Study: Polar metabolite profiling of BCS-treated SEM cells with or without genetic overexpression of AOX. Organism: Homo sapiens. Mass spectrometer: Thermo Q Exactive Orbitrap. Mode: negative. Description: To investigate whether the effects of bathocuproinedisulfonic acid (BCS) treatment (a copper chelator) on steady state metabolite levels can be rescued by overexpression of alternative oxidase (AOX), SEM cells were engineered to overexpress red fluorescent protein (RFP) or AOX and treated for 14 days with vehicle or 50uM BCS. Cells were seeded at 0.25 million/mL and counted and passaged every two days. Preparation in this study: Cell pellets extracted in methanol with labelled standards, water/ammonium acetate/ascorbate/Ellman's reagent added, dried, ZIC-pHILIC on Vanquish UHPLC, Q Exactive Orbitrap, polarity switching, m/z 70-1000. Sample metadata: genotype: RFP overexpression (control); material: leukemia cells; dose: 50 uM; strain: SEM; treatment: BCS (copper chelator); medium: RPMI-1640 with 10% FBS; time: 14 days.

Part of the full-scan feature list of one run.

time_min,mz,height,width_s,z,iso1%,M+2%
0.12,394.965,6.0e5,3,1,16,8
0.12,257.981,1.2e5,3,-,-,-
0.12,306.985,6.3e4,3,-,-,-
0.15,89.024,5.4e5,14,-,-,-
0.31,166.054,4.5e5,14,-,-,-
0.38,166.054,4.4e5,6,-,-,-
0.45,75.009,1.1e6,89,-,-,-
0.62,166.054,4.8e5,9,-,-,-
0.64,93.019,7.9e4,50,-,-,-
0.67,89.024,5.9e5,63,-,-,-
0.67,138.020,3.7e5,24,-,-,-
0.67,101.061,3.0e5,43,-,-,-
0.79,99.009,1.2e5,96,-,-,-
0.81,116.928,3.3e5,83,-,-,-
0.88,194.906,5.1e5,85,-,-,-
0.88,272.883,1.9e5,46,-,-,-
0.90,195.906,8.3e4,75,-,-,-
0.97,166.054,4.9e5,9,-,-,-
1.10,166.054,4.8e5,5,-,-,-
1.13,167.038,5.9e4,30,-,-,-
1.31,115.076,6.9e5,33,-,-,-
1.36,166.054,4.6e5,8,-,-,-
1.49,93.019,6.8e4,45,-,-,-
1.54,166.054,4.7e5,11,-,-,-
1.72,865.509,2.7e5,8,1,65,-
1.72,867.523,2.1e5,6,-,-,-
1.72,773.539,1.5e5,8,-,-,-
1.72,819.522,1.5e5,6,-,-,-
1.72,647.249,8.3e4,6,-,-,-
1.72,870.541,7.0e4,6,-,-,-
1.72,594.380,6.1e4,6,-,-,-
1.74,465.304,1.8e5,6,1,40,-
1.74,581.372,5.6e4,6,2,67,-
1.75,484.305,1.0e6,7,1,25,4
1.75,810.533,8.5e5,7,1,46,-
1.75,834.533,7.0e5,7,1,70,-
1.75,838.567,7.0e5,7,-,-,-
1.75,747.521,6.9e5,8,-,-,-
1.75,775.556,3.5e5,8,1,65,-
1.75,534.302,2.6e5,6,1,30,-
1.75,456.274,1.6e5,5,1,24,-
1.75,745.505,1.1e5,6,-,-,-
1.75,769.508,1.1e5,6,-,-,-
1.75,619.218,1.0e5,6,1,33,-
1.75,591.185,7.1e4,3,-,-,-
1.75,328.149,5.9e4,6,-,-,-
1.77,328.183,1.7e5,5,-,-,-
1.77,473.282,1.6e5,6,-,-,-
1.77,435.312,9.7e4,6,-,-,-
1.77,668.284,8.5e4,4,-,-,-
1.77,417.768,5.8e4,3,-,-,-
1.77,883.540,1.2e6,9,1,51,-
1.77,836.551,8.1e5,7,1,54,-
1.77,786.534,7.6e5,9,1,46,-
1.77,760.519,6.5e5,7,-,-,-
1.77,812.547,4.0e5,6,-,-,-
1.77,98.398,3.7e5,9,-,-,-
1.77,861.556,3.3e5,4,-,-,-
1.77,857.525,3.2e5,4,-,-,-
1.77,774.536,3.0e5,7,-,-,-
1.77,863.571,2.7e5,7,-,-,-
1.77,87.619,2.1e5,6,-,-,-
1.77,449.249,1.4e5,3,-,-,-
1.77,911.570,1.3e5,6,-,-,-
1.77,913.585,1.1e5,6,-,-,-
1.77,353.216,9.5e4,4,-,-,-
1.77,273.127,7.0e4,6,-,-,-
1.77,379.753,7.0e4,3,-,-,-
1.79,626.273,4.4e5,7,-,-,-
1.79,280.983,7.4e4,4,-,-,-
1.79,697.295,7.2e4,3,-,-,-
1.80,284.259,1.2e6,9,-,-,-
1.80,764.529,9.8e5,10,-,-,-
1.80,312.291,9.7e5,7,1,17,-
1.80,748.532,7.0e5,9,-,-,-
1.80,183.011,6.7e5,10,-,-,-
1.80,434.309,5.1e5,7,-,-,-
1.80,282.280,3.7e5,6,-,-,-
1.80,328.286,3.7e5,9,-,-,-
1.80,298.942,2.9e5,4,-,-,-
1.82,265.148,2.9e5,9,-,-,-
1.82,750.550,1.3e6,13,1,41,-
1.82,722.516,1.0e6,12,1,36,-
1.82,749.194,5.8e5,9,1,43,-
1.82,309.153,4.8e5,6,-,-,-
1.82,323.169,3.9e5,8,-,-,-
1.82,325.148,3.2e5,7,-,-,-
1.82,295.137,3.1e5,7,-,-,-
1.82,268.982,1.4e5,4,-,-,-
1.84,269.248,3.0e5,9,-,-,-
1.84,341.179,1.7e5,4,-,-,-
1.85,260.992,1.3e6,10,1,18,-
1.85,868.577,1.1e6,10,1,43,-
1.85,870.592,1.1e6,15,-,-,-
1.85,735.175,1.1e6,7,1,24,20
1.85,742.542,1.1e6,13,1,34,-
1.85,721.159,8.4e5,7,1,26,-
1.85,422.958,6.7e5,10,-,-,-
1.85,259.984,6.3e5,9,-,-,-
1.85,281.248,5.9e5,13,-,-,-
1.85,309.984,5.9e5,6,-,-,-
1.85,257.990,4.7e5,10,-,-,-
1.85,716.526,3.6e5,6,-,-,-
1.85,314.168,3.4e5,6,-,-,-
1.85,363.978,3.4e5,9,-,-,-
1.85,448.137,3.3e5,8,-,-,-
1.85,738.511,2.9e5,9,1,50,-
1.85,154.996,2.8e5,6,-,-,-
1.85,229.986,2.2e5,8,-,-,-
1.87,289.980,4.7e5,6,-,-,-
1.87,185.969,7.9e5,10,-,-,-
1.87,305.019,7.4e5,8,-,-,-
1.87,168.966,7.1e5,9,-,-,-
1.87,105.751,6.4e5,10,-,-,-
1.87,94.753,5.8e5,10,-,-,-
1.87,815.032,4.0e5,7,-,-,-
1.87,506.977,3.5e5,8,-,-,-
1.87,179.017,3.5e5,10,-,-,-
1.87,289.024,3.5e5,7,-,-,-
1.87,334.001,3.4e5,9,-,-,-
1.87,182.028,2.7e5,6,-,-,-
1.87,327.163,2.6e5,6,-,-,-
1.87,94.113,2.5e5,9,-,-,-
1.87,106.995,2.2e5,6,-,-,-
1.87,279.160,2.0e5,7,-,-,-
1.89,391.024,1.3e6,9,-,-,-
1.89,224.002,1.0e6,8,-,-,-
1.89,447.135,8.5e5,9,-,-,-
1.89,426.989,7.7e5,6,-,-,-
1.89,365.990,6.7e5,9,-,-,-
1.89,350.016,6.6e5,8,-,-,-
1.89,283.042,5.7e5,7,-,-,-
1.89,228.023,4.7e5,8,-,-,-
1.89,410.978,4.5e5,9,-,-,-
1.89,290.990,4.4e5,10,-,-,-
1.89,353.975,4.0e5,8,-,-,-
1.89,316.011,2.1e5,9,-,-,-
1.89,336.328,2.1e5,10,-,-,-
1.89,251.096,1.8e5,6,-,-,-
1.90,275.979,1.0e6,10,-,-,-
1.90,818.559,9.8e5,13,1,50,-
1.90,94.114,9.1e5,10,-,-,-
1.90,420.033,8.0e5,9,-,-,-
1.90,151.981,7.4e5,9,-,-,-
1.90,382.999,5.9e5,9,-,-,-
1.90,123.999,4.8e5,9,-,-,-
1.90,337.012,4.0e5,8,-,-,-
1.90,832.987,3.7e5,6,-,-,-
1.90,108.003,3.6e5,10,-,-,-
1.90,154.984,2.9e5,10,-,-,-
1.90,416.947,2.4e5,3,-,-,-
1.90,277.990,2.3e5,8,-,-,-
1.91,225.010,3.2e5,5,-,-,-
1.92,792.543,1.2e6,13,-,-,-
1.92,798.253,1.0e6,7,1,36,-
1.92,212.002,9.2e5,9,-,-,-
1.92,842.561,8.2e5,12,-,-,-
1.92,744.557,6.6e5,35,-,-,-
1.92,352.981,5.7e5,12,-,-,-
1.92,366.982,5.1e5,10,-,-,-
1.92,378.806,4.8e5,4,-,-,-
1.92,233.155,4.8e5,12,-,-,-
1.92,239.060,4.7e5,15,-,-,-
1.92,239.129,4.6e5,6,-,-,-
1.92,844.575,4.5e5,15,1,68,-
1.92,871.595,4.4e5,16,-,-,-
1.92,241.217,4.0e5,10,-,-,-
1.92,485.991,3.9e5,9,-,-,-
1.92,794.557,3.4e5,25,-,-,-
1.92,765.531,3.4e5,9,-,-,-
1.92,351.004,3.2e5,9,-,-,-
1.92,341.060,2.4e5,7,-,-,-
1.92,269.212,2.2e5,9,-,-,-
1.92,288.015,1.9e5,12,-,-,-
1.92,153.988,1.6e5,9,-,-,-
1.94,393.022,8.4e5,9,-,-,-
1.94,349.977,7.9e5,10,-,-,-
1.94,227.202,7.4e5,15,-,-,-
1.94,318.998,4.8e5,9,-,-,-
1.94,458.969,4.5e5,10,-,-,-
1.94,332.974,3.4e5,6,-,-,-
1.94,617.097,2.9e5,5,-,-,-
1.94,456.972,1.1e6,10,-,-,-
1.94,394.965,7.4e5,3,-,-,-
1.94,257.981,5.7e5,4,-,-,-
1.94,205.160,5.2e5,13,-,-,-
1.94,639.901,4.0e5,9,1,25,-
1.94,251.483,3.7e5,8,-,-,-
1.94,213.186,2.4e5,12,-,-,-
1.94,354.102,2.1e5,8,-,-,-
1.94,473.074,2.0e5,4,-,-,-
1.94,294.117,1.6e5,3,-,-,-
1.94,257.175,1.5e5,5,-,-,-
1.94,505.970,1.3e5,9,-,-,-
1.94,253.217,1.2e5,4,-,-,-
1.94,254.059,1.1e5,5,-,-,-
1.94,138.002,1.1e5,12,-,-,-
1.94,307.155,1.1e5,8,-,-,-
1.96,617.476,9.2e4,10,-,-,-
1.97,269.139,7.0e5,6,-,-,-
1.97,350.984,6.4e5,10,-,-,-
1.97,848.608,6.4e5,28,-,-,-
1.97,185.155,5.3e5,12,-,-,-
1.97,551.957,3.9e5,10,-,-,-
1.97,503.972,3.9e5,9,-,-,-
1.97,249.150,2.9e5,18,-,-,-
1.97,499.099,2.3e5,9,-,-,-
1.97,402.021,1.8e5,6,-,-,-
1.97,267.160,1.5e5,5,-,-,-
1.97,528.273,1.4e5,6,-,-,-
1.97,872.603,1.3e5,22,-,-,-
1.97,221.155,1.2e5,4,-,-,-
1.97,378.023,1.2e5,3,-,-,-
1.97,223.134,1.2e5,7,-,-,-
1.97,247.170,1.1e5,2,-,-,-
1.97,255.196,9.7e4,3,-,-,-
1.97,234.158,6.2e4,6,-,-,-
1.99,422.012,1.0e5,5,-,-,-
1.99,356.118,9.3e4,7,-,-,-
1.99,258.008,4.9e5,7,-,-,-
1.99,860.616,3.8e5,10,1,60,-
1.99,216.124,3.1e5,7,-,-,-
1.99,211.134,2.2e5,10,-,-,-
1.99,761.550,1.7e5,9,-,-,-
1.99,235.134,1.3e5,2,-,-,-
1.99,334.971,1.3e5,4,-,-,-
1.99,220.147,1.1e5,6,-,-,-
1.99,832.574,1.0e5,15,-,-,-
1.99,273.478,1.0e5,3,-,-,-
1.99,795.560,9.8e4,13,-,-,-
1.99,84.843,7.8e4,6,-,-,-
1.99,714.511,7.8e4,6,-,-,-
1.99,145.123,6.2e4,7,-,-,-
2.01,515.990,1.0e5,9,-,-,-
2.02,226.181,3.2e5,9,-,-,-
2.02,253.144,2.5e5,8,1,18,-
2.02,480.309,1.3e5,9,-,-,-
2.02,552.958,1.1e5,4,-,-,-
2.02,717.530,8.8e4,19,-,-,-
2.02,186.158,8.8e4,7,-,-,-
2.02,738.511,8.4e4,10,-,-,-
2.02,285.207,7.9e4,9,-,-,-
2.02,113.024,7.6e4,19,-,-,-
2.02,257.139,5.8e4,6,-,-,-
2.04,376.973,3.1e5,10,-,-,-
2.04,270.171,1.4e5,5,-,-,-
2.04,575.995,1.4e5,10,-,-,-
2.04,255.160,1.2e5,6,-,-,-
2.04,325.166,5.7e4,18,-,-,-
2.04,332.984,3.3e5,9,1,16,32
2.04,213.150,2.1e5,12,-,-,-
2.04,477.080,1.0e5,7,-,-,-
2.04,850.615,9.3e4,22,-,-,-
2.04,351.988,8.6e4,6,-,-,-
2.04,227.038,8.4e4,6,-,-,-
2.04,386.934,8.0e4,7,-,-,-
2.04,197.155,7.9e4,13,-,-,-
2.04,500.278,7.8e4,7,-,-,-
2.04,251.984,7.3e4,6,-,-,-
2.04,183.139,6.7e4,12,-,-,-
2.04,395.020,6.6e4,9,-,-,-
2.04,281.176,6.1e4,7,-,-,-
2.04,297.170,5.9e4,6,-,-,-
2.04,288.994,5.9e4,7,-,-,-
2.04,224.028,5.8e4,4,-,-,-
2.06,354.962,6.7e5,10,1,13,42
2.06,482.254,3.0e5,15,2,59,-
2.06,256.155,7.3e4,6,-,-,-
2.07,498.289,5.6e5,8,1,31,-
2.07,591.944,3.0e5,10,1,30,18
2.07,262.064,2.8e5,9,1,15,34
2.07,199.134,1.8e5,18,-,-,-
2.07,153.092,1.4e5,16,-,-,-
2.07,301.011,1.1e5,9,-,-,-
2.07,307.213,9.1e4,13,-,-,-
2.07,752.559,9.1e4,21,-,-,-
2.07,746.563,8.9e4,16,-,-,-
2.07,169.123,8.8e4,21,-,-,-
2.07,823.589,7.2e4,18,-,-,-
2.07,273.134,6.6e4,7,-,-,-
2.07,183.012,5.5e4,13,-,-,-
2.09,270.207,6.1e5,7,1,19,-
2.09,584.358,4.0e5,9,1,24,6
2.09,582.342,1.1e5,10,1,29,-
2.09,303.947,1.1e5,6,-,-,-
2.09,485.085,8.9e4,12,1,28,-
2.09,437.267,8.7e4,7,-,-,-
2.09,212.012,1.0e6,9,1,8,37
2.09,149.010,3.6e5,7,-,-,-
2.09,166.040,3.4e5,7,-,-,-
2.09,177.092,2.7e5,10,-,-,-
2.09,221.082,2.5e5,10,-,-,-
2.09,155.108,1.2e5,34,-,-,-
2.09,306.994,9.2e4,9,-,-,-
2.09,117.034,9.1e4,6,-,-,-
2.09,265.148,8.0e4,24,-,-,-
2.09,236.105,7.9e4,19,-,-,-
2.09,287.223,6.6e4,9,-,-,-
2.11,279.044,1.3e5,6,-,-,-
2.11,362.957,1.2e5,9,1,15,-
2.11,247.054,6.2e4,7,-,-,-
2.12,201.113,5.0e5,9,-,-,-
2.12,556.327,2.6e5,9,1,27,5
2.12,318.968,1.9e5,7,1,18,-
2.12,471.069,1.7e5,8,1,20,-
2.12,249.171,1.6e5,13,-,-,-
2.12,242.052,1.1e5,6,-,-,-
2.12,240.160,1.0e5,9,-,-,-
2.12,215.165,9.6e4,15,-,-,-
2.12,125.097,8.8e4,28,-,-,-
2.12,282.021,8.1e4,6,-,-,-
2.12,790.547,6.5e4,6,-,-,-
2.12,167.108,6.4e4,9,-,-,-
2.12,149.097,6.1e4,7,-,-,-
2.12,446.898,5.8e4,7,-,-,-
2.12,182.009,5.8e4,10,-,-,-
2.12,323.035,5.7e4,6,-,-,-
2.12,409.236,5.7e4,9,-,-,-
2.12,417.074,5.7e4,7,-,-,-
2.14,256.192,2.5e5,6,-,-,-
2.14,394.965,5.0e5,3,-,-,-
2.14,159.103,1.1e5,30,-,-,-
2.14,211.098,9.7e4,18,-,-,-
2.14,316.040,7.6e4,9,-,-,-
2.14,241.108,7.0e4,9,-,-,-
2.14,944.712,6.0e4,9,-,-,-
2.16,344.027,4.2e5,7,1,12,-
2.16,389.126,6.1e4,10,-,-,-
2.17,378.023,3.6e5,7,-,-,-
2.17,214.018,3.2e5,7,-,-,-
2.17,168.984,1.7e5,6,-,-,-
2.17,214.181,1.6e5,7,-,-,-
2.17,170.986,1.4e5,9,-,-,-
2.17,184.020,1.2e5,6,-,-,-
2.17,272.050,1.0e5,9,-,-,-
2.17,463.064,9.2e4,9,-,-,-
2.17,263.023,6.9e4,7,-,-,-
2.17,185.987,6.9e4,9,-,-,-
2.17,243.124,5.6e4,6,-,-,-
2.19,302.061,5.5e5,8,1,13,-
2.19,272.062,3.3e5,6,1,14,-
2.19,465.018,1.3e5,6,1,19,-
2.19,307.112,1.3e5,9,1,22,-
2.19,254.052,9.2e4,7,-,-,-
2.19,334.033,6.7e4,7,-,-,-
2.19,346.050,1.0e6,9,1,18,4
2.19,393.981,8.5e5,7,1,17,10
2.19,197.996,5.3e5,9,1,11,31
2.19,224.039,2.9e5,6,-,-,-
2.19,136.040,1.9e5,9,-,-,-
2.19,199.098,1.4e5,34,-,-,-
2.19,141.092,1.4e5,22,-,-,-
2.19,517.988,1.3e5,7,1,28,32
2.19,213.023,1.3e5,6,-,-,-
2.19,349.992,1.1e5,6,-,-,-
2.19,151.010,1.1e5,9,-,-,-
2.19,268.028,1.1e5,5,-,-,-
2.19,154.006,1.1e5,6,-,-,-
2.19,149.036,7.1e4,7,-,-,-
2.19,284.049,6.7e4,6,-,-,-
2.19,489.025,6.7e4,6,-,-,-
2.19,438.991,6.7e4,10,-,-,-
2.19,213.077,6.4e4,22,-,-,-
2.19,201.150,6.2e4,12,-,-,-
2.21,289.932,9.5e4,6,-,-,-
2.22,182.038,4.9e5,10,-,-,-
2.22,185.118,2.5e5,22,-,-,-
2.22,285.218,2.2e5,6,-,-,-
2.22,264.160,1.9e5,25,1,16,-
2.22,74.991,1.8e5,37,-,-,-
2.22,184.035,1.7e5,9,-,-,-
2.22,321.001,1.4e5,7,-,-,-
2.22,243.174,1.3e5,6,-,-,-
2.22,233.039,9.1e4,8,-,-,-
2.22,186.014,8.0e4,6,-,-,-
2.22,241.192,7.7e4,6,-,-,-
2.22,187.007,7.7e4,6,-,-,-
2.22,123.902,6.8e4,7,-,-,-
2.22,521.993,6.3e4,7,-,-,-
2.22,227.092,6.1e4,13,-,-,-
2.22,260.493,5.7e4,7,-,-,-
2.24,448.307,5.3e5,7,1,33,7
2.24,413.064,3.8e5,7,-,-,-
2.24,322.073,2.3e5,7,-,-,-
2.24,341.282,5.8e4,7,-,-,-
2.24,261.946,5.5e4,7,-,-,-
2.24,197.987,1.2e6,34,-,-,-
2.24,366.063,3.2e5,7,1,21,-
2.24,184.017,1.7e5,9,-,-,-
2.24,268.073,1.3e5,9,-,-,-
2.24,551.940,6.3e4,12,-,-,-
2.24,415.059,5.6e4,6,-,-,-
2.27,312.055,5.3e5,7,1,14,6
2.27,295.898,4.2e5,9,1,8,36
2.27,265.029,3.7e5,6,1,14,-
2.27,268.064,2.2e5,7,-,-,-
2.27,536.044,1.3e5,6,1,23,-
2.27,681.047,1.3e5,6,1,38,10
2.27,137.940,1.2e5,71,-,-,-
2.27,414.067,1.0e5,7,-,-,-
